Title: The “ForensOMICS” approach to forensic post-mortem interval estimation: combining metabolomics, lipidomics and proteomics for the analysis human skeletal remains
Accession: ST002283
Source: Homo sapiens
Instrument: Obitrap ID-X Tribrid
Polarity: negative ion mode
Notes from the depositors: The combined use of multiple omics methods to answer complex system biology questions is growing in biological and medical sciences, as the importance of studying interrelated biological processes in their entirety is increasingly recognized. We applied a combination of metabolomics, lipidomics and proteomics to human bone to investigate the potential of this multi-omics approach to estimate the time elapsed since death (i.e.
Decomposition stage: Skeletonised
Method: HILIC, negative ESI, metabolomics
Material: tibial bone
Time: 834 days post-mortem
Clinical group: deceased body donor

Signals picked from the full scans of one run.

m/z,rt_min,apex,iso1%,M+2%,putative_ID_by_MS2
640.561,7.68,1.5e5,53,-,
623.571,7.69,4.0e5,46,12,
536.502,7.71,2.0e5,37,-,
616.428,7.71,1.6e5,-,-,
609.555,7.71,1.4e5,37,-,
582.508,7.72,2.1e7,40,8,C35H68NO5-
572.479,7.72,8.2e6,37,33,
599.498,7.72,3.7e6,40,8,
696.485,7.72,2.3e6,50,15,
650.495,7.72,1.1e6,38,10,
1109.989,7.72,5.9e5,69,59,
1120.018,7.72,2.1e5,77,30,
618.427,7.72,1.6e5,42,-,
648.487,7.72,1.3e5,44,-,
621.519,7.73,4.1e5,52,-,
676.516,7.74,1.6e5,39,-,C38H71NNaO7-
777.610,7.76,2.2e5,49,19,SM 36:0;O2; C41H85N2O6P [M+HCOO]-
644.545,7.77,1.5e5,46,-,C37H74NO7-
608.524,7.83,1.0e6,37,9,C37H70NO5-
598.495,7.83,6.0e5,-,-,
625.514,7.83,3.3e5,39,7,
722.501,7.83,1.6e5,58,14,
483.326,7.84,1.4e5,42,-,
563.502,7.86,1.1e6,40,8,C36H67O4-
537.487,7.86,4.7e5,32,9,C34H65O4-
609.507,7.86,2.5e5,41,10,
628.550,7.86,1.4e5,40,-,C37H74NO6-
545.455,7.89,2.2e5,46,7,
604.456,7.92,1.9e5,39,-,
356.279,7.92,1.4e5,28,-,
671.581,7.98,1.7e5,52,15,
784.555,8.01,1.4e5,55,20,
767.565,8.02,1.2e6,49,14,
757.536,8.02,4.4e5,43,38,
574.495,8.03,7.2e5,38,33,
584.524,8.04,1.2e6,42,9,
601.514,8.04,3.4e5,44,10,
698.501,8.04,2.1e5,49,11,
844.604,8.05,1.6e5,51,18,PC 37:2; C45H86NO8P [M+HCOO]-
581.432,8.07,1.7e5,43,30,
1173.286,8.14,3.2e5,99,-,
596.524,8.16,7.2e5,42,8,C36H70NO5-
586.495,8.16,4.7e5,34,31,
613.514,8.16,2.3e5,47,7,
831.653,8.19,1.5e5,48,-,
559.344,8.20,2.7e5,-,-,
584.524,8.20,2.0e5,49,11,
563.339,8.23,1.7e5,41,17,
530.368,8.26,1.5e5,-,-,
473.398,8.30,1.1e6,34,7,C31H53O3-
803.626,8.30,6.5e5,52,-,SM 38:1;O2; C43H87N2O6P [M+HCOO]-
871.612,8.30,1.4e5,46,-,
923.644,8.33,2.1e5,47,18,
855.656,8.33,9.5e5,52,16,SM 42:3;O2; C47H91N2O6P [M+HCOO]-
829.641,8.38,6.2e5,48,17,SM 40:2;O2; C45H89N2O6P [M+HCOO]-
481.329,8.41,4.0e5,32,-,
743.638,8.44,1.9e5,58,16,
744.584,8.51,2.2e5,27,-,
674.462,8.55,2.8e5,42,12,
724.516,8.56,5.7e5,60,16,
678.526,8.56,3.5e5,35,9,C38H73NNaO7-
610.539,8.57,5.1e6,43,9,C37H72NO5-
600.511,8.57,2.8e6,40,31,
627.529,8.57,1.2e6,39,9,
649.550,8.57,1.4e5,38,-,
858.619,8.58,8.1e5,47,17,PC 38:2; C46H88NO8P [M+HCOO]-
672.576,8.58,2.3e5,43,-,C39H78NO7-
926.607,8.58,1.5e5,47,20,
759.633,8.60,1.8e5,47,18,
743.581,8.61,4.3e5,-,-,
843.656,8.62,2.0e5,52,14,SM 41:2;O2; C46H91N2O6P [M+HCOO]-
636.555,8.65,3.5e5,46,10,
626.526,8.65,2.4e5,-,-,
817.641,8.67,2.2e5,48,18,SM 39:1;O2; C44H89N2O6P [M+HCOO]-
632.489,8.67,1.9e5,44,13,
876.675,8.69,2.8e5,-,-,C48H94NO12-
716.602,8.72,5.8e5,50,13,
706.573,8.72,4.4e5,44,40,
699.612,8.74,4.6e5,48,13,
689.585,8.74,1.7e5,42,30,
612.555,8.83,3.8e5,44,9,
602.526,8.83,2.5e5,34,33,
1016.721,8.86,3.0e5,64,21,C55H102NO15-
609.555,8.86,1.4e5,38,-,
990.706,8.89,2.4e5,61,21,
890.690,8.94,1.9e5,55,18,
668.581,8.94,1.8e5,52,-,C40H78NO6-
624.555,8.94,1.8e5,44,-,
707.550,8.95,1.5e5,50,14,
925.659,8.96,5.8e5,55,-,
993.646,8.96,2.0e5,-,-,
857.672,8.97,3.1e6,54,17,C48H94N2O8P-
772.483,9.00,3.9e5,60,30,
683.421,9.00,2.9e5,54,29,
988.745,9.01,1.9e5,67,31,
831.657,9.03,2.6e6,50,15,
899.643,9.03,4.9e5,48,14,
743.581,9.03,1.7e5,52,18,
967.631,9.03,1.6e5,56,21,
730.618,9.07,4.0e5,44,13,
720.589,9.08,2.7e5,48,36,
904.706,9.13,2.4e5,48,19,C50H98NO12-
854.669,9.16,2.7e5,56,15,
828.654,9.22,3.4e5,60,20,
818.625,9.22,1.4e5,54,36,
690.578,9.26,4.0e5,49,59,C40H81NO5 [M+Cl]-
638.571,9.28,1.9e6,46,11,
628.542,9.28,1.1e6,46,33,
655.561,9.28,4.9e5,-,-,
704.594,9.28,3.6e5,48,43,
752.548,9.28,1.6e5,-,-,
700.607,9.29,9.6e5,47,12,C40H81NO5 [M+HCOO]-
714.623,9.29,4.9e5,44,11,C42H84NO7-
707.592,9.30,4.9e5,52,12,
690.602,9.31,2.1e6,49,13,
680.573,9.31,1.4e6,57,36,
804.579,9.31,1.9e5,47,20,
758.589,9.31,1.7e5,45,-,
664.586,9.35,1.3e6,46,12,C41H78NO5-
654.558,9.35,7.9e5,-,-,
845.672,9.35,6.8e5,46,13,SM 41:1;O2; C46H93N2O6P [M+HCOO]-
656.559,9.35,3.0e5,45,-,
727.644,9.39,6.1e5,-,-,
744.634,9.40,6.1e6,49,14,C43H86NO8-
734.605,9.40,4.0e6,47,36,
698.628,9.40,1.0e6,48,11,C42H84NO6-
761.623,9.40,4.7e5,52,9,
717.615,9.40,1.4e5,-,-,
812.621,9.40,8.4e5,51,14,C44H87NNaO10-
858.611,9.40,2.1e5,52,23,
880.607,9.40,1.9e5,47,17,
527.445,9.44,1.9e7,39,8,C35H59O3-
728.643,9.47,3.3e5,52,11,
718.610,9.49,2.1e5,52,32,
700.599,9.50,2.6e5,-,-,
710.628,9.51,3.9e5,54,13,C43H84NO6-
1018.737,9.51,3.8e5,66,23,C55H104NO15-
640.586,9.51,1.9e5,44,12,
701.602,9.53,1.6e5,-,-,
684.612,9.54,3.8e5,50,14,C41H82NO6-
674.583,9.54,2.3e5,53,39,
678.602,9.56,5.7e5,48,11,
691.535,9.56,5.0e5,-,-,
668.573,9.56,3.9e5,-,-,
735.581,9.56,1.6e5,44,10,
714.623,9.60,4.0e5,46,15,C41H83NO5 [M+HCOO]-
704.594,9.60,3.0e5,44,40,
726.623,9.60,2.3e5,52,-,C43H84NO7-
716.594,9.60,1.6e5,56,34,
652.586,9.61,5.0e5,46,12,
642.557,9.61,3.5e5,42,36,
730.525,9.64,2.3e5,48,16,
669.577,9.64,2.0e5,-,-,
859.688,9.65,3.0e6,56,17,SM 42:1;O2; C47H95N2O6P [M+HCOO]-
927.675,9.65,5.4e5,59,16,C49H97N2NaO10P-
692.537,9.65,2.6e5,-,-,
995.662,9.65,2.0e5,58,23,
742.654,9.66,4.7e5,49,13,C44H88NO7-
732.625,9.66,3.1e5,49,39,
758.649,9.70,9.4e5,49,13,
712.643,9.70,1.4e5,46,-,
748.620,9.71,6.2e5,50,40,
754.654,9.78,1.5e5,41,-,C45H88NO7-
856.685,9.81,3.9e5,66,-,C49H94NO10-
682.589,9.84,5.7e6,52,38,
709.608,9.84,1.8e6,45,11,
731.628,9.84,2.0e5,-,-,
732.629,9.84,1.7e5,40,24,
692.618,9.85,1.2e7,49,13,C43H82NO5-
760.605,9.85,8.5e5,51,13,C44H83NNaO7-
806.593,9.85,5.1e5,67,26,
698.628,9.85,1.9e5,55,19,
742.654,9.85,1.6e5,47,-,
726.538,9.85,1.4e5,40,109,
728.639,9.89,3.2e6,47,14,C43H86NO7-
718.610,9.89,1.7e6,52,37,C42H85NO5 [M+Cl]-
745.629,9.89,2.8e5,43,-,
682.629,9.89,1.6e5,45,-,
666.602,9.90,9.3e6,45,11,C41H80NO5-
656.573,9.90,3.8e6,44,34,
734.589,9.90,5.4e5,51,11,
780.577,9.90,3.9e5,61,21,
796.626,9.90,3.8e5,55,14,
1021.773,9.91,1.4e5,79,31,
755.460,9.95,1.6e5,-,-,
755.675,9.96,1.6e5,64,24,
772.664,9.97,6.1e6,52,13,
840.651,9.97,7.7e5,54,14,
762.636,9.98,4.3e6,50,40,
726.659,9.98,9.7e5,45,8,
789.654,9.98,4.4e5,49,14,
908.638,9.98,2.2e5,61,-,
886.641,9.98,1.6e5,61,20,
706.633,10.02,3.8e5,43,15,
696.604,10.04,2.3e5,-,-,
684.603,10.05,2.4e5,68,33,
695.636,10.05,2.3e5,21,-,
658.589,10.09,3.2e5,42,40,
668.618,10.10,5.3e5,45,12,C41H82NO5-
712.643,10.13,2.7e6,48,13,C43H86NO6-
702.615,10.13,1.7e6,46,36,
729.634,10.13,4.2e5,46,15,
780.631,10.13,3.0e5,48,16,
826.621,10.13,1.5e5,69,18,
742.654,10.16,4.2e5,47,14,C44H88NO7-
732.625,10.16,3.4e5,39,34,
710.628,10.17,2.8e5,56,-,C43H84NO6-
700.599,10.17,2.2e5,43,-,
680.617,10.18,2.9e6,45,12,C42H82NO5-
697.608,10.18,5.4e5,45,11,
670.589,10.19,1.9e6,44,36,
794.594,10.19,1.7e5,-,-,
748.604,10.20,1.9e5,44,14,C43H83NNaO7-
786.680,10.24,7.3e5,53,13,C46H92NO8-
776.651,10.25,6.0e5,49,41,
832.563,10.36,1.4e5,-,-,
710.620,10.39,2.5e5,-,-,
716.630,10.39,2.5e5,41,28,
720.649,10.40,4.0e5,51,14,C45H86NO5-
726.659,10.40,3.1e5,48,14,C44H88NO6-
746.641,10.41,9.6e5,54,41,C44H89ClNO5-
824.657,10.41,1.6e5,52,18,
773.659,10.41,1.6e5,43,14,
756.670,10.42,1.4e6,51,13,C45H90NO7-
760.611,10.44,1.5e5,48,-,
694.633,10.45,1.6e7,48,12,C43H84NO5-
684.605,10.45,6.9e6,46,39,
711.623,10.45,1.8e6,46,11,
762.620,10.45,9.5e5,46,10,C44H85NNaO7-
808.612,10.45,6.4e5,62,25,
733.644,10.45,2.3e5,50,13,
728.554,10.45,1.4e5,50,106,
800.696,10.50,6.1e5,55,17,
790.667,10.50,4.2e5,54,45,
677.549,10.53,4.6e5,52,17,
763.574,10.54,1.2e6,57,23,
708.649,10.60,4.4e5,53,-,C43H85NO3 [M+HCOO]-
698.620,10.60,2.9e5,57,36,
831.561,10.61,2.5e5,-,-,
696.649,10.63,8.6e5,47,10,C43H86NO5-
686.620,10.63,5.2e5,47,38,
713.639,10.63,1.5e5,49,12,
740.675,10.65,4.3e5,56,16,C45H90NO6-
730.646,10.65,3.6e5,39,31,
770.685,10.67,2.2e5,47,13,C46H92NO7-
760.657,10.67,1.6e5,60,43,
844.700,10.78,2.6e5,58,20,
834.669,10.79,1.5e5,53,51,
755.544,10.80,2.3e5,-,-,
754.547,10.85,2.4e5,-,-,
819.742,10.85,2.3e5,63,22,
845.757,10.89,1.4e5,52,-,
784.701,10.91,2.6e5,50,14,
774.672,10.92,1.8e5,67,41,
722.664,10.96,3.5e5,49,-,C44H87NO3 [M+HCOO]-
712.636,10.96,2.5e5,55,35,
753.545,10.98,4.1e5,-,-,
731.596,10.99,1.5e5,53,-,
768.706,11.15,1.4e5,55,-,C47H94NO6-
954.649,11.16,1.5e5,-,-,
828.706,11.25,5.5e5,57,17,C52H94NO6-
818.677,11.25,3.7e5,52,42,
795.592,11.30,6.2e5,63,58,
807.623,11.30,4.2e5,-,-,
801.658,11.37,2.3e5,47,16,
798.592,11.47,1.9e5,-,-,
815.674,11.51,2.3e5,62,21,
805.621,11.53,1.6e6,62,-,
873.607,11.53,3.0e5,67,30,
835.613,12.02,7.1e5,-,-,
879.662,12.02,6.2e5,-,-,
825.584,12.07,1.7e5,-,-,
833.652,12.07,1.4e5,-,-,
870.631,12.14,1.4e5,50,15,
909.678,12.15,2.2e5,-,-,
877.660,12.16,1.7e6,67,-,
836.615,12.16,4.9e5,51,18,
868.633,12.16,2.7e5,-,-,
911.677,12.16,1.5e5,-,-,
1053.881,12.49,2.5e6,79,31,
880.662,12.61,2.4e5,-,-,
869.631,12.65,2.8e5,-,-,
870.631,12.68,1.4e5,-,-,
977.758,12.69,1.4e5,-,-,
867.631,12.70,4.0e5,-,-,
909.678,12.70,2.2e5,-,-,
911.677,12.74,1.5e5,-,-,
910.680,12.76,1.5e5,-,-,
867.631,13.05,3.7e5,-,-,
909.678,13.18,2.7e5,-,-,
911.677,13.18,1.9e5,-,-,
910.680,13.22,2.1e5,-,-,
920.709,13.45,8.6e5,-,-,
921.709,13.54,4.4e5,42,-,
919.707,13.58,1.1e6,-,-,
977.758,13.86,1.8e5,-,-,
987.787,14.01,2.3e5,82,-,
